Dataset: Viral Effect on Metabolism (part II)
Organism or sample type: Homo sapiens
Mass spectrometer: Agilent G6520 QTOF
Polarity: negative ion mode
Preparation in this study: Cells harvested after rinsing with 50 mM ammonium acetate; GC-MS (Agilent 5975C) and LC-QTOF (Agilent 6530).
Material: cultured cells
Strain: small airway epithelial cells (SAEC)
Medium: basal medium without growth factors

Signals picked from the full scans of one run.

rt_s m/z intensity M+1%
1787 415.259 1.2e3 -
1788 344.996 2.4e3 -
1788 325.186 2.3e3 -
1789 398.136 1.2e3 -
1790 420.251 1.3e3 -
1790 137.031 1.2e3 -
1791 367.104 1.2e3 -
1792 419.246 1.2e3 -
1793 365.236 1.8e3 -
1794 435.274 2.1e3 -
1794 347.208 1.3e3 -
1794 235.109 1.2e3 -
1794 347.090 1.2e3 -
1795 352.093 2.1e3 -
1795 391.239 2.1e3 -
1795 194.059 2.0e3 -
1795 476.314 1.4e3 -
1796 350.109 1.2e3 -
1796 183.007 1.2e3 -
1797 157.033 1.4e3 -
1797 565.320 1.2e3 -
1798 1034.991 1.5e3 -
1799 430.249 1.3e3 -
1799 478.270 1.2e3 -
1800 263.104 2.1e3 -
1800 316.064 1.4e3 -
1800 228.205 1.2e3 -
1801 591.336 1.7e3 -
1801 489.303 1.5e3 -
1801 408.278 1.4e3 -
1802 423.095 1.3e3 -
1803 564.343 1.5e3 -
1803 367.062 1.3e3 -
1804 428.267 1.3e3 -
1805 418.251 2.3e3 -
1805 443.088 1.4e3 -
1807 474.279 1.6e3 -
1807 254.077 1.5e3 -
1807 476.308 1.4e3 -
1807 347.012 1.3e3 -
1807 185.156 1.2e3 -
1808 417.269 1.6e3 -
1808 377.195 1.5e3 -
1809 463.293 1.8e3 -
1809 208.937 1.3e3 -
1811 307.016 2.0e3 -
1812 307.014 2.1e3 -
1813 591.338 1.6e3 -
1813 372.111 1.4e3 -
1814 460.296 1.2e3 -
1814 583.345 1.2e3 -
1815 195.040 1.9e3 -
1815 276.050 1.4e3 -
1816 487.278 1.5e3 -
1817 263.101 1.9e3 -
1817 297.156 1.5e3 -
1817 309.082 1.4e3 -
1818 277.057 1.8e3 -
1818 419.241 1.3e3 -
1819 244.987 1.3e3 -
1820 341.031 1.9e3 -
1820 248.051 1.7e3 -
1820 441.109 1.6e3 -
1821 415.153 1.2e3 -
1821 476.316 1.2e3 -
1822 377.189 1.9e3 -
1822 446.274 1.8e3 -
1822 289.118 1.4e3 -
1823 287.047 1.9e3 -
1823 287.099 1.6e3 -
1823 366.107 1.5e3 -
1823 285.260 1.4e3 -
1824 309.085 1.6e3 -
1825 337.234 2.0e3 -
1825 339.197 1.4e3 -
1825 882.999 1.4e3 -
1825 282.253 1.3e3 -
1825 635.367 1.3e3 -
1825 279.233 1.2e3 -
1826 254.073 1.6e3 -
1826 257.239 1.2e3 -
1827 263.103 2.3e3 -
1827 435.275 1.9e3 -
1827 463.287 1.7e3 -
1827 462.278 1.6e3 -
1828 315.252 1.5e3 -
1830 156.949 2.0e3 -
1831 254.025 2.0e3 -
1831 480.971 1.3e3 -
1833 430.250 1.3e3 -
1834 391.238 1.8e3 -
1834 460.293 1.2e3 -
1834 625.388 1.2e3 -
1836 295.178 1.3e3 -
1837 215.037 2.2e3 -
1837 417.262 1.3e3 -
1839 178.048 1.2e3 -
1840 341.030 2.2e3 -
1840 265.031 1.2e3 -
1842 366.108 1.4e3 -
